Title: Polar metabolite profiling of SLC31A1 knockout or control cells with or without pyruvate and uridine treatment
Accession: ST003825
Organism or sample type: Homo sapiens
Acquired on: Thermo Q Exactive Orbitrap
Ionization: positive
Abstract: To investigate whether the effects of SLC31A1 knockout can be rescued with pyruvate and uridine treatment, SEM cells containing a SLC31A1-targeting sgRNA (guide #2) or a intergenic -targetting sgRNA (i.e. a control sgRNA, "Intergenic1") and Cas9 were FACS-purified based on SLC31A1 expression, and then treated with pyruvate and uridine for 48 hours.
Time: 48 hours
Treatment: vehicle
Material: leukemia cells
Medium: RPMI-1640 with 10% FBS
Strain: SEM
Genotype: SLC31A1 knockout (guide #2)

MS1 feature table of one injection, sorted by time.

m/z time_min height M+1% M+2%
545.036 4.59 9.4e4 - -
414.042 4.59 7.9e4 - -
277.200 4.59 3.7e4 - -
187.108 4.62 1.0e5 - -
414.222 4.62 5.2e4 - -
205.071 4.64 4.5e4 - -
149.064 4.67 1.7e5 - -
380.963 4.67 6.6e4 - -
388.253 4.67 4.4e4 - -
237.169 4.67 4.2e4 - -
350.985 4.67 3.5e4 - -
150.065 4.67 3.5e4 - -
262.092 4.69 1.4e5 - -
176.105 4.69 3.5e4 - -
432.278 4.69 3.1e4 - -
90.547 4.72 3.4e5 - -
830.902 4.72 1.3e5 - -
90.546 4.72 1.1e5 - -
128.101 4.74 2.7e5 - -
140.079 4.74 5.9e4 - -
154.097 4.74 5.3e4 - -
273.119 4.74 4.2e4 - -
176.071 4.74 3.7e4 - -
157.170 4.74 3.7e4 - -
813.970 4.77 3.5e5 - -
413.993 4.77 2.4e5 - -
209.201 4.77 2.3e5 17 -
222.097 4.77 1.2e5 - -
111.081 4.77 9.1e4 - -
413.959 4.77 8.1e4 - -
192.159 4.77 7.6e4 - -
169.085 4.77 3.5e4 - -
190.086 4.77 3.3e4 - -
129.109 4.77 3.1e4 - -
203.074 4.79 9.1e4 - -
403.304 4.79 3.9e4 - -
131.049 4.79 3.8e4 - -
158.090 4.81 5.6e4 - -
199.116 4.81 4.8e4 - -
103.054 4.81 3.9e4 - -
234.133 4.81 3.1e4 - -
202.095 4.81 3.0e4 - -
118.065 4.84 6.6e4 - -
152.107 4.84 6.3e4 - -
270.103 4.84 4.4e4 - -
207.113 4.86 4.4e4 - -
187.096 4.86 3.6e4 - -
185.083 4.86 3.2e4 - -
217.140 4.89 9.5e4 - -
173.038 4.89 4.3e4 - -
91.054 4.89 3.4e4 - -
482.404 4.89 3.3e4 - -
136.039 4.89 3.2e4 - -
810.051 4.91 1.0e5 - -
396.978 4.91 7.7e4 - -
103.500 4.91 7.7e4 - -
90.218 4.91 6.8e4 - -
90.106 4.91 6.2e4 - -
217.170 4.94 4.7e4 - -
413.967 4.96 1.4e5 - -
131.162 5.01 5.2e4 - -
294.226 5.01 3.7e4 - -
311.179 5.04 5.1e4 - -
139.119 5.06 3.5e5 - -
179.081 5.06 8.9e4 - -
418.007 5.06 8.7e4 - -
413.976 5.09 3.4e5 14 -
413.777 5.09 7.5e4 - -
174.095 5.11 1.7e5 - -
414.042 5.11 1.0e5 - -
417.996 5.11 6.9e4 - -
240.086 5.11 4.8e4 - -
315.174 5.11 3.5e4 - -
150.027 5.11 3.3e4 - -
414.223 5.13 7.1e4 - -
112.021 5.13 3.1e4 - -
830.901 5.16 1.1e5 - -
140.126 5.16 3.2e4 - -
413.993 5.18 3.9e5 - -
544.033 5.18 3.4e5 - -
414.033 5.18 2.6e5 - -
90.108 5.18 2.2e5 - -
90.219 5.18 4.8e4 - -
245.095 5.18 4.2e4 - -
92.110 5.21 3.0e5 - -
337.030 5.21 1.9e5 - -
301.102 5.21 8.9e4 - -
286.055 5.21 6.7e4 - -
288.071 5.21 3.3e4 - -
198.087 5.23 1.1e5 - -
140.107 5.23 5.2e4 - -
398.975 5.23 5.1e4 - -
226.132 5.23 4.8e4 - -
215.139 5.23 4.5e4 - -
227.212 5.23 3.2e4 - -
275.076 5.26 3.0e5 15 -
242.066 5.26 2.0e5 - -
304.065 5.26 1.4e5 - -
148.097 5.26 1.2e5 - -
309.126 5.26 8.3e4 - -
